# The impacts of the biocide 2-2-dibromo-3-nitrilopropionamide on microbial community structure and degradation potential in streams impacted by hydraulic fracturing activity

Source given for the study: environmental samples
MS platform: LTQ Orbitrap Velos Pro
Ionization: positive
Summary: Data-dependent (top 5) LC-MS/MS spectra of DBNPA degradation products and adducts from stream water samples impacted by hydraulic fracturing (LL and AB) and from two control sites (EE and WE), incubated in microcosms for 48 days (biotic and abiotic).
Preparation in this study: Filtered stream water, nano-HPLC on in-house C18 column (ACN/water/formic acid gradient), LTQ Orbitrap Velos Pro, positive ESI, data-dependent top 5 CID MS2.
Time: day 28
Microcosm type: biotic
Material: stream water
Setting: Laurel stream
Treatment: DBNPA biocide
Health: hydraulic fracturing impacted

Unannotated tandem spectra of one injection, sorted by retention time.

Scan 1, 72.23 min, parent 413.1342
369.080 1.000 | 396.127 0.216 | 368.077 0.124 | 396.069 0.121 | 378.118 0.022

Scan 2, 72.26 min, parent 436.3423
337.232 1.000 | 336.228 0.748 | 418.326 0.440 | 226.191 0.386 | 227.195 0.342 | 209.165 0.232 | 210.149 0.222 | 210.168 0.161 | 211.152 0.115 | 417.322 0.110 | 391.284 0.099 | 228.160 0.055 | 182.154 0.045 | 309.253 0.027 | 295.203 0.026 | 151.031 0.026 | 150.852 0.025 | 117.847 0.024 | 251.878 0.024 | 222.278 0.022

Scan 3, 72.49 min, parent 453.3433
435.333 1.000 | 436.336 0.404 | 209.165 0.333 | 336.228 0.196 | 226.191 0.105 | 210.149 0.077 | 337.232 0.058 | 210.168 0.048 | 417.322 0.046 | 326.280 0.027 | 343.307 0.022

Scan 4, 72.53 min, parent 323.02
304.024 1.000 | 305.028 0.313 | 295.024 0.101 | 323.019 0.079 | 251.034 0.078

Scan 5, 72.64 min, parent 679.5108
661.504 1.000 | 435.335 0.176 | 336.230 0.073 | 452.362 0.070 | 643.494 0.055 | 562.399 0.050 | 326.282 0.039 | 436.319 0.039 | 209.166 0.038 | 453.346 0.035 | 552.451 0.026 | 569.478 0.024

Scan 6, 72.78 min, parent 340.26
276.728 1.000 | 331.254 0.593 | 322.035 0.361 | 210.149 0.284 | 277.229 0.263 | 227.176 0.178 | 331.756 0.155 | 228.159 0.062 | 209.165 0.044 | 211.152 0.024 | 312.050 0.021

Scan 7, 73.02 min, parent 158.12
140.107 1.000 | 114.091 0.368 | 113.060 0.125 | 106.992 0.047 | 116.976 0.037 | 120.024 0.032 | 112.112 0.024 | 141.139 0.020

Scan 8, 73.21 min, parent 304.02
232.039 1.000 | 276.029 0.821 | 304.024 0.800 | 220.039 0.631 | 204.044 0.438 | 248.034 0.324 | 275.045 0.259 | 175.003 0.102 | 233.043 0.061 | 276.050 0.053 | 277.033 0.039 | 174.019 0.039 | 294.040 0.036 | 247.050 0.032 | 221.043 0.029 | 205.048 0.024

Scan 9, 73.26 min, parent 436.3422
337.232 1.000 | 336.228 0.893 | 226.191 0.473 | 418.326 0.455 | 209.165 0.265 | 227.195 0.259 | 210.149 0.238 | 417.323 0.227 | 210.168 0.159 | 391.285 0.104 | 211.152 0.092 | 228.159 0.064 | 326.281 0.045 | 309.254 0.039 | 120.024 0.037 | 229.163 0.036 | 134.992 0.029 | 414.232 0.027 | 311.719 0.027 | 212.929 0.027 | 390.025 0.026 | 402.325 0.026

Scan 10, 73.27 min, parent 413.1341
369.080 1.000 | 396.127 0.195 | 368.077 0.144 | 396.069 0.100 | 378.115 0.021

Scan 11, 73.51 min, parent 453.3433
435.333 1.000 | 436.336 0.776 | 209.165 0.334 | 336.228 0.207 | 226.191 0.101 | 210.149 0.074 | 337.232 0.064 | 210.168 0.054 | 417.323 0.048 | 418.326 0.024 | 343.307 0.024 | 326.280 0.023

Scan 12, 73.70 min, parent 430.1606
385.103 1.000 | 368.076 0.147 | 320.919 0.121 | 413.076 0.074 | 318.922 0.052 | 402.060 0.042 | 412.048 0.040 | 120.024 0.039 | 342.017 0.037 | 279.029 0.022

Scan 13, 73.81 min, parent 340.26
276.728 1.000 | 331.254 0.649 | 322.035 0.363 | 277.229 0.270 | 210.149 0.262 | 331.756 0.176 | 227.175 0.163 | 228.160 0.066 | 209.165 0.044 | 267.722 0.027 | 211.152 0.025

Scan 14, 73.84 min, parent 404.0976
359.059 1.000 | 120.024 0.143 | 358.055 0.119 | 117.995 0.085 | 289.070 0.082 | 132.896 0.082 | 262.814 0.080 | 199.850 0.079 | 371.395 0.075 | 136.005 0.073 | 106.076 0.069 | 402.283 0.067 | 135.970 0.066 | 312.353 0.064 | 240.950 0.063 | 143.875 0.063 | 118.931 0.057 | 108.884 0.052

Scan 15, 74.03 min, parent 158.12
140.107 1.000 | 114.091 0.367 | 113.060 0.119 | 106.992 0.048 | 116.976 0.045 | 120.024 0.035 | 141.139 0.026

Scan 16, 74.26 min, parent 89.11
72.081 1.000 | 71.069 0.104 | 79.060 0.057 | 53.976 0.051

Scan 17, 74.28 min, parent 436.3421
336.228 1.000 | 337.232 0.876 | 391.285 0.613 | 226.191 0.492 | 418.326 0.404 | 417.322 0.352 | 209.165 0.290 | 227.195 0.251 | 210.149 0.221 | 210.168 0.117 | 211.153 0.079 | 326.281 0.070 | 335.243 0.049 | 225.815 0.048 | 182.154 0.043 | 421.717 0.043 | 280.847 0.043 | 223.218 0.042 | 161.822 0.041 | 119.102 0.039 | 179.160 0.038 | 371.023 0.036

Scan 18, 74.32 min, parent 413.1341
369.080 1.000 | 396.127 0.187 | 368.077 0.121 | 396.069 0.063 | 120.024 0.030

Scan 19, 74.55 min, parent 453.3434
436.337 1.000 | 435.333 0.856 | 209.165 0.286 | 336.228 0.183 | 226.191 0.085 | 210.149 0.066 | 337.232 0.063 | 210.168 0.053 | 417.322 0.047 | 418.326 0.027 | 326.280 0.025 | 227.195 0.022 | 343.307 0.021

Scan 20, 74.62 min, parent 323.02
304.024 1.000 | 305.027 0.265 | 295.024 0.151 | 323.019 0.118 | 251.034 0.110

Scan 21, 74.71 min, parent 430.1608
385.103 1.000 | 320.919 0.233 | 368.077 0.143 | 318.922 0.132 | 413.076 0.058 | 412.047 0.042 | 384.767 0.041 | 120.023 0.040 | 208.953 0.039 | 402.063 0.031 | 210.951 0.023

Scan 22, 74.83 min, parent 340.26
276.728 1.000 | 331.254 0.668 | 322.035 0.461 | 210.149 0.285 | 277.229 0.266 | 331.756 0.215 | 227.175 0.161 | 228.160 0.060 | 209.165 0.059 | 312.050 0.031 | 295.212 0.025 | 294.039 0.024 | 267.723 0.022 | 211.152 0.021

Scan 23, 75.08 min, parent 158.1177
140.107 1.000 | 114.091 0.366 | 113.060 0.100 | 106.992 0.038 | 116.976 0.023 | 120.023 0.020

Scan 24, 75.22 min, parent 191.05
145.990 1.000 | 129.959 0.299 | 144.982 0.225 | 175.049 0.207 | 116.987 0.143 | 120.024 0.118 | 164.001 0.063 | 175.964 0.057 | 136.006 0.045 | 163.038 0.045 | 119.003 0.044 | 146.998 0.040 | 162.993 0.039 | 147.825 0.031 | 145.027 0.030 | 95.127 0.027 | 131.855 0.027 | 123.941 0.026 | 180.232 0.025 | 64.096 0.024

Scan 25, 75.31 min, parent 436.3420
337.232 1.000 | 336.228 0.589 | 226.191 0.441 | 391.284 0.433 | 418.326 0.416 | 227.195 0.290 | 209.165 0.263 | 210.149 0.177 | 210.169 0.137 | 417.322 0.117 | 375.837 0.098 | 120.024 0.097 | 211.153 0.062 | 310.257 0.051 | 117.037 0.049 | 275.049 0.049 | 218.041 0.049 | 213.782 0.048 | 142.932 0.048 | 390.266 0.047 | 269.188 0.045 | 235.849 0.045

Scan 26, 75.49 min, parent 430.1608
386.087 1.000 | 320.919 0.256 | 318.922 0.138 | 413.077 0.104 | 208.953 0.050 | 210.950 0.022

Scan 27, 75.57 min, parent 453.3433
436.337 1.000 | 435.333 0.745 | 209.165 0.261 | 336.228 0.166 | 337.232 0.082 | 226.191 0.075 | 210.149 0.063 | 210.168 0.054 | 417.322 0.040 | 227.195 0.022

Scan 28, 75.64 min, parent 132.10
88.076 1.000 | 120.024 0.168 | 114.092 0.102 | 84.078 0.062 | 89.880 0.060 | 125.075 0.059 | 127.052 0.058 | 63.999 0.057 | 89.062 0.055

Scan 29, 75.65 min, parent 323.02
304.024 1.000 | 305.027 0.268 | 295.024 0.135 | 323.019 0.117 | 251.034 0.109

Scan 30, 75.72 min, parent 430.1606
385.103 1.000 | 320.919 0.213 | 368.077 0.147 | 318.923 0.098 | 413.077 0.091 | 342.017 0.068 | 208.953 0.056 | 120.024 0.053 | 412.044 0.035 | 384.768 0.033 | 319.926 0.025 | 210.950 0.025 | 105.020 0.021

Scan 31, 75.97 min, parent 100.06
72.068 1.000 | 72.081 0.130 | 94.051 0.070 | 87.109 0.058 | 65.923 0.051

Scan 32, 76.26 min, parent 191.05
145.990 1.000 | 129.959 0.296 | 144.982 0.239 | 175.049 0.204 | 116.987 0.135 | 120.024 0.078 | 175.964 0.069 | 119.003 0.060 | 164.000 0.056 | 145.027 0.052 | 162.993 0.042 | 146.998 0.037 | 179.162 0.032 | 117.131 0.024 | 138.974 0.023 | 99.974 0.023 | 81.894 0.023 | 66.916 0.022 | 64.900 0.021 | 185.184 0.021

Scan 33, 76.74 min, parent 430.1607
385.103 1.000 | 320.919 0.179 | 368.076 0.140 | 318.922 0.102 | 413.077 0.088 | 120.023 0.078 | 342.018 0.066 | 412.044 0.038 | 208.953 0.029 | 384.767 0.027 | 341.015 0.027 | 360.028 0.025 | 402.774 0.023

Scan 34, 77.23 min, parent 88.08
70.065 1.000 | 71.049 0.164 | 64.043 0.024 | 73.059 0.022

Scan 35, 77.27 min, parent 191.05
145.990 1.000 | 144.982 0.418 | 129.959 0.411 | 175.049 0.235 | 116.987 0.217 | 120.024 0.131 | 175.964 0.091 | 164.000 0.081 | 119.003 0.077 | 146.998 0.056 | 162.993 0.050 | 145.027 0.047 | 163.038 0.045 | 116.996 0.044 | 98.976 0.039 | 136.006 0.037 | 173.096 0.027 | 119.011 0.027 | 126.983 0.020 | 90.028 0.020 | 86.974 0.020

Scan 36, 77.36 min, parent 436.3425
391.285 1.000 | 337.232 0.598 | 336.228 0.330 | 418.326 0.297 | 226.192 0.215 | 227.195 0.214 | 120.024 0.168 | 210.149 0.107 | 209.165 0.105 | 210.168 0.092 | 324.914 0.082 | 251.047 0.074 | 417.321 0.067 | 375.836 0.063 | 185.184 0.054 | 165.209 0.051 | 143.887 0.048 | 386.942 0.047 | 247.969 0.047 | 318.941 0.047 | 280.156 0.046 | 271.056 0.045

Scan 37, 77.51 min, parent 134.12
116.107 1.000 | 72.081 0.299 | 120.024 0.113 | 106.008 0.048 | 107.948 0.023 | 70.063 0.022 | 108.891 0.022 | 124.894 0.021 | 67.061 0.021

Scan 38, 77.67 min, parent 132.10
88.076 1.000 | 120.024 0.413 | 114.092 0.101 | 112.036 0.054 | 58.007 0.050 | 116.100 0.048

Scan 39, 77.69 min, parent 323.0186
304.024 1.000 | 295.024 0.252 | 305.027 0.240 | 323.019 0.184 | 251.034 0.179

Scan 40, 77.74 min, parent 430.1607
385.103 1.000 | 368.076 0.159 | 320.919 0.151 | 318.922 0.113 | 413.077 0.049 | 208.953 0.045 | 120.024 0.040 | 342.017 0.029 | 210.950 0.025 | 412.049 0.021

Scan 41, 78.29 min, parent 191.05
145.990 1.000 | 144.982 0.363 | 129.959 0.336 | 175.049 0.144 | 116.987 0.139 | 120.024 0.070 | 175.964 0.054 | 146.998 0.046 | 119.003 0.041 | 162.993 0.035 | 164.001 0.034 | 162.957 0.026 | 136.989 0.024 | 150.860 0.023 | 142.943 0.023 | 124.848 0.021 | 150.980 0.021 | 158.822 0.020

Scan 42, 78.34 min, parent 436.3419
337.232 1.000 | 391.285 0.957 | 336.228 0.532 | 418.326 0.404 | 226.191 0.333 | 227.195 0.300 | 209.165 0.232 | 337.972 0.140 | 210.149 0.131 | 120.024 0.130 | 417.322 0.123 | 210.168 0.082 | 211.153 0.073 | 393.848 0.066 | 323.147 0.062 | 392.839 0.061 | 414.750 0.060 | 370.166 0.057 | 396.063 0.056 | 240.923 0.054 | 411.419 0.052 | 279.135 0.049

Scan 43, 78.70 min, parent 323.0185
304.024 1.000 | 295.024 0.266 | 305.028 0.261 | 251.034 0.195 | 323.019 0.192

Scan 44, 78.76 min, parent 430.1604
385.103 1.000 | 320.919 0.210 | 318.922 0.133 | 368.077 0.131 | 413.077 0.057 | 208.953 0.046 | 319.925 0.039 | 120.024 0.038 | 342.019 0.029 | 279.029 0.025 | 384.766 0.025

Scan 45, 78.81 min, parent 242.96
196.953 1.000 | 197.961 0.653 | 181.930 0.322 | 225.977 0.316 | 227.936 0.308 | 120.023 0.248 | 224.993 0.161 | 214.964 0.151 | 238.973 0.086 | 215.971 0.072 | 232.798 0.053 | 177.056 0.050 | 152.106 0.050 | 118.868 0.050 | 99.066 0.049 | 125.871 0.048 | 142.910 0.046 | 160.100 0.042 | 84.114 0.042

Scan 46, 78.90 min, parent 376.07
349.082 1.000 | 341.029 0.526 | 359.040 0.320 | 331.071 0.176 | 321.051 0.142 | 323.019 0.089 | 303.040 0.029 | 358.864 0.026 | 120.024 0.021

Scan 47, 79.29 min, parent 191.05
145.990 1.000 | 129.959 0.461 | 144.982 0.421 | 116.987 0.188 | 175.049 0.169 | 120.024 0.122 | 175.964 0.110 | 119.003 0.110 | 164.000 0.060 | 116.996 0.044 | 146.998 0.043 | 162.957 0.034 | 163.038 0.034 | 162.992 0.030 | 175.921 0.028 | 163.052 0.024 | 99.006 0.023 | 98.976 0.023 | 134.915 0.022

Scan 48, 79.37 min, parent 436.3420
337.231 1.000 | 391.284 0.910 | 336.228 0.775 | 226.191 0.434 | 418.325 0.387 | 227.195 0.273 | 210.149 0.239 | 209.165 0.236 | 210.169 0.203 | 120.024 0.194 | 324.913 0.187 | 417.323 0.174 | 322.915 0.145 | 337.971 0.115 | 375.838 0.087 | 392.839 0.077 | 215.980 0.058 | 263.999 0.058 | 228.070 0.056 | 229.152 0.055 | 164.898 0.055 | 402.046 0.054

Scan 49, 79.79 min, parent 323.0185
304.024 1.000 | 305.027 0.248 | 295.024 0.222 | 323.019 0.190 | 251.034 0.166

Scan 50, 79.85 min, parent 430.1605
385.103 1.000 | 320.919 0.410 | 318.922 0.255 | 368.077 0.131 | 319.925 0.099 | 208.953 0.095 | 210.951 0.057 | 120.024 0.049 | 413.078 0.036 | 342.018 0.029 | 384.767 0.025 | 412.066 0.022 | 279.027 0.022
